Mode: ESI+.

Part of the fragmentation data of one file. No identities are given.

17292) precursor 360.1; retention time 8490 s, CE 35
MZ, relative abundance
272.1, 21
283.7, 21
286.0, 30
287.0, 23
287.9, 35
288.9, 22
301.9, 31
302.8, 21
304.0, 22
316.0, 73
316.9, 38
318.8, 62
333.8, 34
334.7, 36
336.1, 37
336.8, 51
341.8, 89
347.9, 20
350.7, 29
351.9, 20
354.8, 20
360.1, 100

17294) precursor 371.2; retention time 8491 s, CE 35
MZ, relative abundance
258.9, 3
287.0, 3
297.0, 4
299.0, 4
300.9, 3
309.0, 4
311.0, 6
312.0, 4
314.9, 2
326.3, 3
327.0, 7
327.9, 6
329.0, 3
330.0, 10
344.8, 4
345.8, 3
347.8, 18
352.9, 22
355.1, 100
361.9, 3
362.9, 2
365.0, 3

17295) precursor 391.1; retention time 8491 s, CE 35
MZ, relative abundance
148.9, 16
274.9, 14
303.8, 10
315.1, 13
316.8, 16
317.7, 11
318.8, 15
333.0, 14
334.0, 11
346.3, 22
347.0, 45
347.9, 33
349.9, 23
362.8, 11
364.8, 31
365.7, 18
367.8, 56
372.8, 62
380.6, 13
381.7, 12
385.9, 13
390.8, 100

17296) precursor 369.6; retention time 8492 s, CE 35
MZ, relative abundance
281.0, 25
282.1, 28
297.0, 32
298.8, 71
308.0, 23
310.0, 55
311.0, 28
312.0, 33
313.0, 24
324.7, 65
325.9, 79
327.0, 81
328.1, 93
329.0, 29
340.8, 20
343.0, 22
343.9, 32
345.1, 39
345.8, 95
351.1, 100
352.0, 34
369.9, 46

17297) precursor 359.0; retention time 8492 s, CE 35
MZ, relative abundance
271.0, 25
284.4, 28
286.2, 30
287.9, 53
288.8, 36
294.2, 24
298.9, 32
299.9, 32
301.1, 26
303.0, 26
314.9, 77
315.7, 43
316.7, 26
317.9, 54
332.4, 38
333.2, 23
335.8, 70
340.9, 98
349.5, 38
354.0, 30
355.1, 29
359.1, 100

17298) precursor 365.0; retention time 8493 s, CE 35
MZ, relative abundance
246.8, 19
291.0, 18
293.0, 15
306.1, 32
308.1, 15
319.8, 30
320.8, 78
321.9, 29
322.9, 21
324.0, 15
336.7, 16
337.9, 22
338.9, 39
339.8, 20
341.8, 45
346.0, 25
346.9, 47
353.2, 13
354.6, 18
355.6, 23
361.7, 13
364.7, 100

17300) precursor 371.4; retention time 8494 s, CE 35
MZ, relative abundance
146.8, 2
258.9, 3
296.9, 3
298.9, 2
300.0, 3
300.8, 2
312.0, 2
312.9, 3
326.9, 9
327.9, 4
329.0, 3
329.7, 7
343.1, 2
344.7, 5
345.8, 4
347.1, 4
347.7, 8
352.9, 12
355.0, 100
360.9, 2
371.8, 5

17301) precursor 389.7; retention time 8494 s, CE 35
MZ, relative abundance
261.1, 40
273.1, 27
314.9, 23
316.0, 42
317.1, 46
318.0, 33
319.0, 33
330.0, 54
331.9, 36
332.8, 26
344.9, 95
346.1, 41
346.8, 35
348.0, 85
348.8, 23
363.9, 38
365.6, 100
366.7, 35
371.0, 92
372.0, 35
380.3, 29
389.8, 59

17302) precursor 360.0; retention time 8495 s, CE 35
MZ, relative abundance
275.7, 18
287.0, 16
288.0, 26
289.8, 20
290.7, 18
300.4, 22
301.7, 25
315.3, 36
316.0, 69
317.0, 42
318.0, 15
318.9, 38
331.9, 32
333.1, 26
333.8, 26
336.8, 79
341.3, 31
342.0, 57
346.3, 16
349.7, 18
350.9, 21
359.9, 100

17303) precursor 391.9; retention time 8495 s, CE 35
MZ, relative abundance
148.9, 100
166.9, 22
260.3, 7
260.9, 5
278.5, 6
279.1, 30
318.1, 4
319.0, 4
320.0, 4
334.0, 3
335.1, 4
346.9, 10
348.0, 7
349.0, 6
350.0, 5
351.0, 4
363.6, 4
367.9, 4
373.1, 5
374.0, 5
379.9, 3
391.7, 13

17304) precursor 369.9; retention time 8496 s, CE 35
MZ, relative abundance
281.0, 13
282.0, 18
293.5, 11
298.1, 10
298.9, 23
310.2, 30
312.9, 11
324.9, 12
325.9, 43
327.1, 43
328.0, 55
328.9, 17
343.9, 20
345.0, 18
345.9, 21
346.8, 15
351.1, 21
352.0, 27
360.3, 23
363.8, 15
364.7, 12
369.7, 100

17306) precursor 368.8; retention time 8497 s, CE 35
MZ, relative abundance
177.1, 33
249.9, 31
281.0, 22
293.8, 36
295.0, 24
296.1, 33
308.1, 50
311.9, 33
324.0, 46
324.8, 68
325.8, 23
327.1, 71
327.9, 23
343.0, 40
344.2, 38
345.2, 50
346.1, 24
350.3, 54
351.0, 55
360.3, 23
363.7, 45
368.8, 100

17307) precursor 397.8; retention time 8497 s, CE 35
MZ, relative abundance
278.9, 49
307.2, 22
310.1, 37
318.8, 22
320.9, 47
323.0, 54
338.3, 24
340.0, 25
341.0, 49
353.0, 27
354.0, 55
354.9, 37
356.0, 100
371.5, 50
373.8, 55
374.9, 27
379.1, 43
380.0, 28
382.9, 36
385.6, 26
388.5, 37
397.9, 95

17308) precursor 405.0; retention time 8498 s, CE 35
MZ, relative abundance
315.9, 15
331.0, 17
332.0, 24
332.9, 21
333.8, 14
344.3, 13
346.0, 17
347.0, 18
360.2, 20
361.0, 40
361.9, 20
363.9, 33
378.7, 21
379.6, 13
381.0, 25
381.8, 19
386.3, 38
387.1, 42
391.3, 15
395.4, 16
402.9, 12
404.8, 100

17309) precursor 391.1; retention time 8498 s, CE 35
MZ, relative abundance
316.8, 11
318.0, 17
318.8, 16
320.9, 14
321.9, 15
333.0, 10
335.0, 11
345.7, 10
346.9, 44
347.9, 40
349.2, 16
350.0, 30
362.8, 12
363.8, 9
364.8, 22
365.9, 10
367.7, 30
372.9, 34
381.8, 35
385.3, 14
386.4, 8
390.8, 100

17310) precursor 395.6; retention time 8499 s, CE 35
MZ, relative abundance
304.8, 19
319.1, 54
321.0, 17
321.8, 23
323.0, 30
332.7, 16
334.9, 20
336.1, 20
339.0, 23
350.9, 35
351.9, 61
352.8, 19
354.1, 100
366.7, 32
368.9, 35
369.9, 29
371.7, 37
377.0, 72
378.0, 19
385.9, 28
393.8, 25
395.9, 34

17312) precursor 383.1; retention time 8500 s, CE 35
MZ, relative abundance
293.0, 13
310.9, 13
316.8, 7
326.8, 8
327.7, 13
338.3, 13
339.0, 34
340.0, 17
342.0, 9
354.4, 7
356.1, 7
356.9, 18
357.7, 13
358.7, 12
359.6, 17
363.8, 9
364.9, 34
372.5, 15
373.7, 18
374.7, 9
378.7, 9
382.7, 100

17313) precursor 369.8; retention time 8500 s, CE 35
MZ, relative abundance
279.6, 24
281.1, 52
298.2, 74
298.9, 43
310.2, 48
313.0, 35
324.4, 32
325.2, 62
325.8, 54
327.0, 100
328.0, 93
328.6, 45
343.7, 25
344.8, 28
346.0, 88
347.0, 29
351.1, 61
352.1, 48
363.1, 24
364.3, 27
365.2, 25
369.8, 96

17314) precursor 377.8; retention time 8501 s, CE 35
MZ, relative abundance
289.1, 28
291.9, 25
303.2, 31
304.9, 22
306.0, 40
307.5, 41
318.3, 34
320.2, 28
322.1, 50
332.8, 90
333.9, 100
334.9, 36
335.9, 54
336.9, 25
351.9, 75
353.2, 33
353.9, 41
354.9, 26
358.9, 36
359.7, 40
368.2, 31
377.8, 76

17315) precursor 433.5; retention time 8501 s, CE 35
MZ, relative abundance
209.0, 14
211.0, 18
319.0, 26
320.9, 100
322.8, 73
357.0, 18
359.1, 21
361.0, 14
361.6, 18
362.9, 25
373.0, 15
373.8, 14
377.0, 12
388.7, 49
389.9, 20
390.9, 12
392.0, 39
409.8, 23
414.9, 54
424.1, 12
427.6, 13
433.8, 15

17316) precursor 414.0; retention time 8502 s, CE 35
MZ, relative abundance
269.2, 16
301.2, 59
302.3, 21
339.8, 38
341.8, 21
343.7, 17
352.2, 23
353.1, 17
354.9, 24
357.9, 56
358.7, 17
368.3, 16
369.7, 83
370.9, 85
373.0, 32
385.6, 39
387.1, 17
388.8, 24
390.7, 57
395.9, 63
404.9, 33
414.0, 100

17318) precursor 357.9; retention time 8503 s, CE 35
MZ, relative abundance
114.8, 77
132.9, 37
226.7, 22
244.3, 19
245.1, 73
269.1, 27
283.2, 32
284.9, 24
285.8, 27
287.0, 97
287.9, 28
298.0, 25
314.0, 43
314.8, 18
316.1, 31
316.9, 51
331.8, 31
334.8, 82
339.1, 20
339.9, 33
352.7, 28
357.8, 100

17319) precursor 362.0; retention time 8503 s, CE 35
MZ, relative abundance
273.1, 11
288.9, 12
290.1, 14
303.8, 11
305.1, 12
306.0, 11
316.8, 23
317.8, 100
318.8, 37
319.7, 13
320.7, 23
333.9, 16
334.8, 11
335.7, 21
336.7, 16
338.0, 13
338.8, 29
343.3, 11
344.1, 27
350.5, 14
357.9, 16
361.7, 94

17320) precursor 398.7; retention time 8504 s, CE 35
MZ, relative abundance
321.0, 14
323.3, 14
324.0, 25
325.8, 26
328.1, 18
338.0, 25
339.1, 31
340.1, 15
340.9, 13
342.1, 28
353.9, 31
354.9, 36
355.9, 34
357.0, 45
371.3, 18
372.9, 12
374.6, 32
375.5, 14
380.0, 100
380.9, 16
382.9, 28
398.7, 26

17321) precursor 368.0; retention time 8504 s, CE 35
MZ, relative abundance
176.9, 13
280.0, 11
282.4, 10
293.9, 19
297.8, 25
312.0, 18
315.3, 10
323.3, 16
324.0, 26
324.9, 14
325.9, 19
326.9, 27
339.8, 12
341.8, 17
343.0, 15
344.0, 15
344.9, 29
349.3, 19
350.0, 37
358.6, 12
362.8, 23
367.8, 100

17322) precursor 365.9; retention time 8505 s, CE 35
MZ, relative abundance
276.0, 18
276.8, 15
290.0, 17
291.8, 16
293.9, 18
309.5, 19
311.0, 21
321.0, 21
321.8, 66
322.9, 26
324.0, 24
324.9, 14
338.1, 27
339.7, 56
342.9, 20
347.7, 82
356.6, 34
357.6, 22
358.6, 18
360.9, 14
364.2, 19
365.8, 100

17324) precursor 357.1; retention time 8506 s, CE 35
MZ, relative abundance
269.0, 26
284.9, 20
285.9, 17
286.9, 66
293.1, 12
296.5, 14
311.7, 11
312.9, 39
314.0, 12
314.9, 12
328.9, 9
330.2, 16
331.0, 13
333.1, 14
333.8, 18
339.0, 30
339.9, 9
346.6, 14
347.6, 9
351.8, 12
352.7, 10
356.7, 100

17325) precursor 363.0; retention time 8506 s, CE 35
MZ, relative abundance
278.9, 14
289.1, 20
290.9, 19
291.8, 14
293.0, 16
304.1, 20
306.9, 15
317.8, 54
318.8, 100
319.9, 67
321.0, 14
321.9, 30
323.7, 13
334.9, 16
335.8, 13
336.8, 44
337.7, 30
339.7, 31
344.3, 13
345.1, 48
353.5, 23
362.8, 99

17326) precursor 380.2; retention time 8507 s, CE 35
MZ, relative abundance
290.0, 17
290.9, 27
291.8, 27
306.0, 29
307.8, 68
315.8, 26
318.6, 19
319.5, 19
324.0, 32
335.9, 100
336.9, 45
338.2, 19
339.0, 57
340.0, 19
351.8, 41
352.8, 19
353.8, 31
354.9, 38
356.8, 67
362.0, 82
369.4, 18
371.5, 24

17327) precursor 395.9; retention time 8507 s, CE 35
MZ, relative abundance
277.4, 20
278.2, 21
318.9, 17
322.1, 81
336.1, 18
339.0, 21
340.0, 83
351.2, 22
351.9, 49
352.9, 22
354.1, 100
354.9, 25
367.4, 20
369.6, 30
370.7, 19
371.8, 20
372.9, 28
377.1, 32
378.0, 29
382.5, 15
384.5, 17
395.9, 99
